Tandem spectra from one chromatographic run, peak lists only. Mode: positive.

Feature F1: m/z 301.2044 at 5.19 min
Dominant (over 33%): 201.165
Intermediate (8 to 33%): 202.168	184.144	165.155	100.120
Minor (up to 8%): 283.154	154.143	138.154	112.114

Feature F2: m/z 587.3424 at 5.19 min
Dominant (over 33%): 587.342	585.362	201.166	168.154
Intermediate (8 to 33%): 385.258	267.162	187.154	185.175	183.160	100.120

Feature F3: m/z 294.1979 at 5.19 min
Dominant (over 33%): 201.165	168.154	100.120
Intermediate (8 to 33%): 267.162	193.170	185.175	165.154	112.114
Minor (up to 8%): 140.169	138.154

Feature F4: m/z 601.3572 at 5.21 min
Dominant (over 33%): 601.357	201.166
Intermediate (8 to 33%): 401.251	283.155	183.160	165.155	154.143	100.120
Minor (up to 8%): 202.169	138.154

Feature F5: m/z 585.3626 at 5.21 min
Dominant (over 33%): 585.362	168.154
Intermediate (8 to 33%): 385.257	267.162	201.166	185.175	183.160	100.120
Minor (up to 8%): 187.154	165.155

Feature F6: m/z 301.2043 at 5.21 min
Dominant (over 33%): 201.165
Intermediate (8 to 33%): 202.168	184.144	165.155	100.120
Minor (up to 8%): 283.154	154.143	138.154	112.114

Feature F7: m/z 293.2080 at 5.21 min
Dominant (over 33%): 201.165	168.154	100.120
Intermediate (8 to 33%): 267.162	193.170	185.175	165.155	140.170	138.154	112.114

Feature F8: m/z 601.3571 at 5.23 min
Dominant (over 33%): 601.357	201.166
Intermediate (8 to 33%): 401.251	283.155	183.160	165.155	154.143	100.120
Minor (up to 8%): 202.169	138.154

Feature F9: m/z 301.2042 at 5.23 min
Dominant (over 33%): 201.165
Intermediate (8 to 33%): 202.168	184.144	165.155	100.121
Minor (up to 8%): 283.154	154.143	138.154	112.114

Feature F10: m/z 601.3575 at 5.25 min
Dominant (over 33%): 601.356	201.165
Intermediate (8 to 33%): 401.250	283.154	183.160	165.155	154.143	100.120
Minor (up to 8%): 202.168	138.154

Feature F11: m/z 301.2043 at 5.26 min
Dominant (over 33%): 201.165
Intermediate (8 to 33%): 202.168	100.120
Minor (up to 8%): 283.153	184.144	168.154	165.155	154.143	138.154	112.114

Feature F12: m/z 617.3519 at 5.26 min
Dominant (over 33%): 617.350	419.260	399.236	219.172	201.165	199.151	181.145
Intermediate (8 to 33%): 501.259	283.154	153.159

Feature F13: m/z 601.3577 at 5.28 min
Dominant (over 33%): 601.357	201.166
Intermediate (8 to 33%): 401.250	283.154	183.160	165.155	100.120
Minor (up to 8%): 202.168	184.144	154.143

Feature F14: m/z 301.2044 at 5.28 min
Dominant (over 33%): 201.165
Intermediate (8 to 33%): 202.168	165.155	100.120
Minor (up to 8%): 283.154	184.144	154.143	138.154	112.114

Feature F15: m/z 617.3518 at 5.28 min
Dominant (over 33%): 617.351	419.260	399.235	219.172	201.165	199.150	181.145
Intermediate (8 to 33%): 283.154	165.155	153.159

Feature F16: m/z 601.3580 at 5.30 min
Dominant (over 33%): 601.358	201.166
Intermediate (8 to 33%): 401.251	283.155	183.160	165.155	154.143	100.121
Minor (up to 8%): 202.169	184.144

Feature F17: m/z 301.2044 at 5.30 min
Dominant (over 33%): 201.166
Intermediate (8 to 33%): 202.169	100.120
Minor (up to 8%): 283.154	184.144	168.154	165.155	154.143	138.154	112.114

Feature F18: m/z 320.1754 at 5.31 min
Dominant (over 33%): 320.175
Intermediate (8 to 33%): 239.105	193.109	138.050
Minor (up to 8%): 211.116

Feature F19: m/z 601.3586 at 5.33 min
Dominant (over 33%): 601.360	201.166
Intermediate (8 to 33%): 401.252	283.155	202.169	184.144	183.161	165.155	154.143	100.121

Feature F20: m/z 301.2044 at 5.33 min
Dominant (over 33%): 201.166
Intermediate (8 to 33%): 202.169	100.121
Minor (up to 8%): 283.155	184.144	168.154	165.155	154.143	138.155	112.114

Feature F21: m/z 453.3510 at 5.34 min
Dominant (over 33%): 453.351	210.189
Intermediate (8 to 33%): 226.229
Minor (up to 8%): 128.138

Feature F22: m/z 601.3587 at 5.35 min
Dominant (over 33%): 601.359	201.166
Intermediate (8 to 33%): 401.251	283.155	202.168	184.144	183.160	165.155	154.143	100.120

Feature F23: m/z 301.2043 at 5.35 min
Dominant (over 33%): 201.165
Intermediate (8 to 33%): 202.168	100.120
Minor (up to 8%): 283.154	183.160	165.155	154.143	138.154	112.114

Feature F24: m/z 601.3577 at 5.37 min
Dominant (over 33%): 601.356	201.166
Intermediate (8 to 33%): 401.250	283.154	183.160	165.155	154.143	100.120
Minor (up to 8%): 202.168	184.144

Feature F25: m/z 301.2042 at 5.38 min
Dominant (over 33%): 201.165
Intermediate (8 to 33%): 202.168	165.155	100.120
Minor (up to 8%): 283.154	184.143	168.154	154.143	138.154	112.114

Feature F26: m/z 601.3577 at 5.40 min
Dominant (over 33%): 601.356	201.166
Intermediate (8 to 33%): 401.251	283.155	202.169	183.160	165.155	154.143	100.120
Minor (up to 8%): 138.154

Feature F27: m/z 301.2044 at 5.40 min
Dominant (over 33%): 201.165
Intermediate (8 to 33%): 202.169	165.155	100.120
Minor (up to 8%): 154.142	138.154	112.114

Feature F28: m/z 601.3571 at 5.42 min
Dominant (over 33%): 601.356	201.165
Intermediate (8 to 33%): 401.250	283.154	202.168	183.160	165.155	154.143	100.120
Minor (up to 8%): 138.154

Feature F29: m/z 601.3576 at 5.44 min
Dominant (over 33%): 601.356	201.166
Intermediate (8 to 33%): 401.251	283.154	183.160	165.155	154.143	100.120
Minor (up to 8%): 138.154	112.114

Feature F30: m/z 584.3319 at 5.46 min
Dominant (over 33%): 501.259	166.139
Intermediate (8 to 33%): 201.165	184.144	100.120
Minor (up to 8%): 154.143

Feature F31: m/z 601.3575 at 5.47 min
Dominant (over 33%): 601.355	201.165
Intermediate (8 to 33%): 401.250	283.154	183.160	165.155	154.143	100.120
Minor (up to 8%): 138.154	112.114

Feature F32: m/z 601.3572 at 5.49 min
Dominant (over 33%): 601.355	201.165
Intermediate (8 to 33%): 401.250	283.154	183.160	165.156
Minor (up to 8%): 138.155	112.114

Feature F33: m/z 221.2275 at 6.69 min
Dominant (over 33%): 221.227	203.221	147.176	119.156
Intermediate (8 to 33%): 177.213	163.202	161.186	149.191	135.181	133.166

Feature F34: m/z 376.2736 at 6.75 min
Dominant (over 33%): 376.273
Intermediate (8 to 33%): 292.225	209.169
Minor (up to 8%): 125.138

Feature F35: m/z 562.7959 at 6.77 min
Dominant (over 33%): 220.101
Intermediate (8 to 33%): 525.242	200.158
Minor (up to 8%): 84.173

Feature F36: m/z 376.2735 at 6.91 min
Dominant (over 33%): 376.272
Intermediate (8 to 33%): 292.226	209.168
Minor (up to 8%): 125.139

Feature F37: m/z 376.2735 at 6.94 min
Dominant (over 33%): 376.273
Intermediate (8 to 33%): 292.226	209.169
Minor (up to 8%): 125.139

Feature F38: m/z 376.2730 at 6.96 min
Dominant (over 33%): 376.273
Intermediate (8 to 33%): 292.227	209.168
Minor (up to 8%): 125.138

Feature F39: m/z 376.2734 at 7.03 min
Dominant (over 33%): 376.272
Intermediate (8 to 33%): 302.207	292.225	275.202	209.168
Minor (up to 8%): 125.140

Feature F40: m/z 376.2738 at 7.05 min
Dominant (over 33%): 376.272
Intermediate (8 to 33%): 302.209	292.226	209.168
Minor (up to 8%): 125.138

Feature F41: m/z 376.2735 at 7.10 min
Dominant (over 33%): 376.272
Intermediate (8 to 33%): 302.209	292.225	218.167	209.169
Minor (up to 8%): 126.122

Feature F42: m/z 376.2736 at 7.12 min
Dominant (over 33%): 376.273
Intermediate (8 to 33%): 302.209	292.226	209.169
Minor (up to 8%): 125.139

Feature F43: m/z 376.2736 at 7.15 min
Dominant (over 33%): 376.272
Intermediate (8 to 33%): 292.227	209.169
Minor (up to 8%): 218.167	125.139

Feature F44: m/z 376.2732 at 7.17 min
Dominant (over 33%): 376.272
Intermediate (8 to 33%): 302.208	292.225	209.168
Minor (up to 8%): 125.139

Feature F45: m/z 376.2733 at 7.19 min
Dominant (over 33%): 376.272
Intermediate (8 to 33%): 302.210	292.226	209.168
Minor (up to 8%): 126.122

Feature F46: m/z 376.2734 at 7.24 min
Dominant (over 33%): 376.272
Intermediate (8 to 33%): 302.208	292.226	209.169
Minor (up to 8%): 218.167	125.139

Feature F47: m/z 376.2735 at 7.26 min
Dominant (over 33%): 376.273
Intermediate (8 to 33%): 302.209	292.226	275.202	218.167	209.169
Minor (up to 8%): 125.139

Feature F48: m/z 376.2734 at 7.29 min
Dominant (over 33%): 376.273
Intermediate (8 to 33%): 302.208	292.227	275.203	209.169
Minor (up to 8%): 218.167	125.139

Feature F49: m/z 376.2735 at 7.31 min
Dominant (over 33%): 376.273
Intermediate (8 to 33%): 302.208	292.226	275.201	218.166	209.168
Minor (up to 8%): 125.139

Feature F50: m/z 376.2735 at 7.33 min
Dominant (over 33%): 376.272
Intermediate (8 to 33%): 302.209	292.226	275.203	218.167	209.169
Minor (up to 8%): 125.139

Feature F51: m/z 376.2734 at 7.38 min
Dominant (over 33%): 376.272
Intermediate (8 to 33%): 302.209	292.226	275.202	218.166	209.169
Minor (up to 8%): 125.139

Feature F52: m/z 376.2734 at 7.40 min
Dominant (over 33%): 376.273
Intermediate (8 to 33%): 302.209	292.226	275.202	218.166	209.169
Minor (up to 8%): 125.139

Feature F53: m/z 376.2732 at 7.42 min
Dominant (over 33%): 376.273
Intermediate (8 to 33%): 302.208	292.226	275.201	218.167	209.169
Minor (up to 8%): 125.139

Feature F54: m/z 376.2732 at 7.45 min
Dominant (over 33%): 376.272
Intermediate (8 to 33%): 302.208	292.226	275.202	218.167	209.169
Minor (up to 8%): 125.139

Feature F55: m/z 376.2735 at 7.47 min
Dominant (over 33%): 376.272
Intermediate (8 to 33%): 302.209	292.225	275.202	218.167	209.168
Minor (up to 8%): 125.140

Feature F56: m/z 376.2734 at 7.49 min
Dominant (over 33%): 376.273
Intermediate (8 to 33%): 302.209	292.226	275.201	218.167	209.169
Minor (up to 8%): 125.139

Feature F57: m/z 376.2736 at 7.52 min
Dominant (over 33%): 376.273
Intermediate (8 to 33%): 302.209	292.227	275.202	218.167	209.169
Minor (up to 8%): 125.140

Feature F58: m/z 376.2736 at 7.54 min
Dominant (over 33%): 376.272
Intermediate (8 to 33%): 302.208	292.226	275.202	218.167	209.169
Minor (up to 8%): 125.139

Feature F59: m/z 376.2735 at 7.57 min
Dominant (over 33%): 376.273
Intermediate (8 to 33%): 302.209	292.226	275.202	209.169
Minor (up to 8%): 218.167	125.140

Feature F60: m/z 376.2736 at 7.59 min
Dominant (over 33%): 376.272
Intermediate (8 to 33%): 302.208	292.226	275.202	209.168
Minor (up to 8%): 218.167	126.123

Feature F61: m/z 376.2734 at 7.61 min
Dominant (over 33%): 376.273
Intermediate (8 to 33%): 302.209	292.226	209.169
Minor (up to 8%): 275.202	218.167	125.139

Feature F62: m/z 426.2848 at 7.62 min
Dominant (over 33%): 426.283
Intermediate (8 to 33%): 408.275	394.262	318.227	286.205	246.216	244.166	230.225	226.158	188.190

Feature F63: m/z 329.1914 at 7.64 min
Dominant (over 33%): 329.190
Intermediate (8 to 33%): 327.176
Minor (up to 8%): 99.065

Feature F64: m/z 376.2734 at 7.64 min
Dominant (over 33%): 376.273
Intermediate (8 to 33%): 302.209	292.226	275.202	218.167	209.168
Minor (up to 8%): 126.123

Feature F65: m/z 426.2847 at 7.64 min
Dominant (over 33%): 426.285
Intermediate (8 to 33%): 408.275	394.261	376.251	318.227	286.205	246.218	244.166	230.225	188.189

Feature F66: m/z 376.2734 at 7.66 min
Dominant (over 33%): 376.272
Intermediate (8 to 33%): 302.209	292.226	275.202	218.167	209.168
Minor (up to 8%): 126.123

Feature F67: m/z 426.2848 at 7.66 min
Dominant (over 33%): 426.284
Intermediate (8 to 33%): 408.274	394.261	318.226	286.205	246.217	244.165	230.225	188.189
Minor (up to 8%): 226.158

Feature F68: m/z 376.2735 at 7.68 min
Dominant (over 33%): 376.272
Intermediate (8 to 33%): 302.207	292.225	275.201	218.166	209.168
Minor (up to 8%): 125.139

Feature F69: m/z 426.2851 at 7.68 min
Dominant (over 33%): 426.282
Intermediate (8 to 33%): 408.274	394.260	376.252	318.225	286.204	246.217	244.165	230.225	188.189

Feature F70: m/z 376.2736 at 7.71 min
Dominant (over 33%): 376.272
Intermediate (8 to 33%): 302.209	292.225	275.201	218.166	209.168
Minor (up to 8%): 126.123

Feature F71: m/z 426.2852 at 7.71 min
Dominant (over 33%): 426.283
Intermediate (8 to 33%): 408.274	376.251	318.226	286.204	246.217	244.165	230.225	188.188
Minor (up to 8%): 226.159

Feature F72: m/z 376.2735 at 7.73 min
Dominant (over 33%): 376.272
Intermediate (8 to 33%): 302.209	292.225	275.202	218.167	209.168
Minor (up to 8%): 125.139

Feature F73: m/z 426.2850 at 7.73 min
Dominant (over 33%): 426.283
Intermediate (8 to 33%): 408.274	394.260	318.226	286.205	246.217	244.165	230.226	226.159	188.189

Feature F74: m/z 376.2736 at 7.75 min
Dominant (over 33%): 376.272
Intermediate (8 to 33%): 302.208	292.225	275.201	218.166	209.168
Minor (up to 8%): 125.139

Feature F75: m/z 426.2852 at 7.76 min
Dominant (over 33%): 426.283
Intermediate (8 to 33%): 408.275	394.259	376.250	318.226	286.205	246.217	244.165	230.225	188.189

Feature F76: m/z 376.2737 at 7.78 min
Dominant (over 33%): 376.272
Intermediate (8 to 33%): 302.209	292.225	275.201	218.166	209.168
Minor (up to 8%): 125.139

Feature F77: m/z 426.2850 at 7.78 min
Dominant (over 33%): 426.284
Intermediate (8 to 33%): 408.275	394.261	376.251	318.226	286.205	246.218	244.166	230.226	188.189

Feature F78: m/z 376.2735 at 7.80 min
Dominant (over 33%): 376.273
Intermediate (8 to 33%): 302.209	292.226	275.202	218.166	209.169
Minor (up to 8%): 126.123

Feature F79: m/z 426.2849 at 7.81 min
Dominant (over 33%): 426.284
Intermediate (8 to 33%): 408.275	394.260	376.252	318.226	286.204	246.218	244.166	230.225	188.189

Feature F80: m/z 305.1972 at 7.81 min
Dominant (over 33%): 273.175
Intermediate (8 to 33%): 305.196	199.190	159.172	157.157	147.139	143.146	131.151	123.114	117.142

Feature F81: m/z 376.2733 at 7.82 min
Dominant (over 33%): 376.272
Intermediate (8 to 33%): 302.209	292.226	275.202	209.168
Minor (up to 8%): 218.167	125.139

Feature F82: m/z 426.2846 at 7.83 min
Dominant (over 33%): 426.284
Intermediate (8 to 33%): 408.275	394.262	318.226	286.205	246.218	244.165	230.225	226.158	188.189

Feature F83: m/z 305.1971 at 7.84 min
Dominant (over 33%): 273.175
Intermediate (8 to 33%): 305.197	217.197	191.189	159.172	131.151	119.157
Minor (up to 8%): 175.125	145.161	143.146

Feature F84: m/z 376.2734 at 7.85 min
Dominant (over 33%): 376.273
Intermediate (8 to 33%): 302.209	292.225	275.202	209.169
Minor (up to 8%): 218.167	125.139

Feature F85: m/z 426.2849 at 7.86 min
Dominant (over 33%): 426.283	318.227
Intermediate (8 to 33%): 394.259	286.206	246.217	244.165	230.225	226.158	188.189
Minor (up to 8%): 134.162

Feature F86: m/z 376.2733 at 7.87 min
Dominant (over 33%): 376.272
Intermediate (8 to 33%): 302.209	292.226	275.202	218.167	209.169
Minor (up to 8%): 125.139

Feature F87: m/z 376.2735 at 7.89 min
Dominant (over 33%): 376.273
Intermediate (8 to 33%): 302.209	292.226	275.202	218.167	209.169
Minor (up to 8%): 125.140

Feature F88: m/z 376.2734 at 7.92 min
Dominant (over 33%): 376.273
Intermediate (8 to 33%): 302.209	292.226	275.203	209.169
Minor (up to 8%): 218.167	125.139

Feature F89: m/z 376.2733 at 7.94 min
Dominant (over 33%): 376.273
Intermediate (8 to 33%): 302.209	292.226	275.202	218.167	209.169
Minor (up to 8%): 125.140

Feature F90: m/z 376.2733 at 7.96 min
Dominant (over 33%): 376.273
Intermediate (8 to 33%): 302.209	292.226	275.202	209.169
Minor (up to 8%): 218.167	125.139

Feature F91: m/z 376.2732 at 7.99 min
Dominant (over 33%): 376.272
Intermediate (8 to 33%): 302.208	292.226	275.202	209.168
Minor (up to 8%): 343.245	218.167	191.163	125.139	108.122

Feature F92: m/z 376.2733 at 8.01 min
Dominant (over 33%): 376.273
Intermediate (8 to 33%): 302.209	292.226	275.203	218.167	209.169
Minor (up to 8%): 126.123

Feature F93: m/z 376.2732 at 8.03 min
Dominant (over 33%): 376.273
Intermediate (8 to 33%): 302.209	292.226	275.202	218.167	209.169
Minor (up to 8%): 191.163	125.140

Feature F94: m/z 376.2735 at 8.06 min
Dominant (over 33%): 376.273
Intermediate (8 to 33%): 302.209	292.226	275.202	218.167	209.169
Minor (up to 8%): 125.140

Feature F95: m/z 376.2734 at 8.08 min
Dominant (over 33%): 376.273
Intermediate (8 to 33%): 302.209	292.226	275.202	218.167	209.169
Minor (up to 8%): 191.163	125.140

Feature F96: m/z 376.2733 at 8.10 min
Dominant (over 33%): 376.273
Intermediate (8 to 33%): 302.209	292.226	275.202	218.167	209.169
Minor (up to 8%): 125.140

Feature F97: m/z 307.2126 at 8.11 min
Dominant (over 33%): 307.213	247.201	191.188	117.142
Intermediate (8 to 33%): 275.190	261.215	221.191	173.183	147.140	121.135

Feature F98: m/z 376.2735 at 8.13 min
Dominant (over 33%): 376.272
Intermediate (8 to 33%): 302.209	292.226	275.202	209.169
Minor (up to 8%): 218.167	125.139

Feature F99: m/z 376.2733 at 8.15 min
Dominant (over 33%): 376.272
Intermediate (8 to 33%): 302.209	292.226	275.202	218.167	209.169
Minor (up to 8%): 191.163	125.139

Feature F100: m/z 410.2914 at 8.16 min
Dominant (over 33%): 410.290	378.268	302.234	228.174
Intermediate (8 to 33%): 260.193

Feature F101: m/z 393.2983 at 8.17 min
Dominant (over 33%): 376.273
Intermediate (8 to 33%): 302.209	292.227	209.169

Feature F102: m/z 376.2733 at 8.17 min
Dominant (over 33%): 376.272
Intermediate (8 to 33%): 302.209	292.226	275.202	218.167	209.169
Minor (up to 8%): 191.163	125.140

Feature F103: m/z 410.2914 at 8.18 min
Dominant (over 33%): 410.290	378.267	302.233	228.174
Intermediate (8 to 33%): 270.213	260.194

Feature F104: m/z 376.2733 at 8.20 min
Dominant (over 33%): 376.272
Intermediate (8 to 33%): 302.208	292.226	275.202	218.167	209.169
Minor (up to 8%): 191.163	125.139

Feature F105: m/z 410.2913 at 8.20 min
Dominant (over 33%): 410.290	378.267	302.234	228.174
Intermediate (8 to 33%): 270.213	260.194
Minor (up to 8%): 242.224

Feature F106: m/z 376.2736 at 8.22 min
Dominant (over 33%): 376.272
Intermediate (8 to 33%): 302.208	292.225	275.202	209.168
Minor (up to 8%): 358.265	343.241	218.166	191.163	125.139

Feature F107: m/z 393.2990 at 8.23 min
Dominant (over 33%): 376.272
Intermediate (8 to 33%): 302.209	292.225
Minor (up to 8%): 209.168

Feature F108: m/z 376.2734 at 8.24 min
Dominant (over 33%): 376.273
Intermediate (8 to 33%): 302.209	292.226	275.202	209.169
Minor (up to 8%): 293.211	218.167	210.171	191.163	125.139

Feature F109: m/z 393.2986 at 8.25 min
Dominant (over 33%): 376.272
Intermediate (8 to 33%): 302.209	292.225	209.168
Minor (up to 8%): 218.166

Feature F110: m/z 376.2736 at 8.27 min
Dominant (over 33%): 376.273
Intermediate (8 to 33%): 302.209	292.226	275.202	209.169
Minor (up to 8%): 303.212	293.211	218.167	210.171	125.139

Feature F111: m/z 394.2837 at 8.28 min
Dominant (over 33%): 376.273
Intermediate (8 to 33%): 302.209	292.226	209.168
Minor (up to 8%): 218.166

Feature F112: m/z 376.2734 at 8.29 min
Dominant (over 33%): 376.273
Intermediate (8 to 33%): 302.208	292.226	275.202	218.167	209.169
Minor (up to 8%): 358.264	191.163	125.139

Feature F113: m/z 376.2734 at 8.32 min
Dominant (over 33%): 376.272
Intermediate (8 to 33%): 302.209	292.226	275.202	218.167	209.168
Minor (up to 8%): 125.139

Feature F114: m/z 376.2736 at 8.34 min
Dominant (over 33%): 376.272
Intermediate (8 to 33%): 302.209	292.226	275.202	218.167	209.169
Minor (up to 8%): 125.139

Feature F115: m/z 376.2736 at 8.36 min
Dominant (over 33%): 376.272
Intermediate (8 to 33%): 302.208	292.225	209.168
Minor (up to 8%): 275.202	218.167	125.139

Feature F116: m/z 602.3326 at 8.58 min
Dominant (over 33%): 602.329	299.281	188.137
Intermediate (8 to 33%): 584.319	566.309	518.293	152.128	122.131

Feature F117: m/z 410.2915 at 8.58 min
Dominant (over 33%): 410.290
Intermediate (8 to 33%): 238.131	217.121
Minor (up to 8%): 392.281	149.118

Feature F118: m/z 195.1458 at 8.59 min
Dominant (over 33%): 167.122	121.099	95.133
Intermediate (8 to 33%): 195.146	149.118
Minor (up to 8%): 123.150

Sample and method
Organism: Streptomyces sp.
Sample: material: culture supernatant and cell pellet extract; time: 12 days; medium: R5A; strain: SCSIO 001680 (strain 63); method: positive mode LC-MS/MS
Study: Streptomyces sp. SCSIO 001680 associated with nudibranch
MassIVE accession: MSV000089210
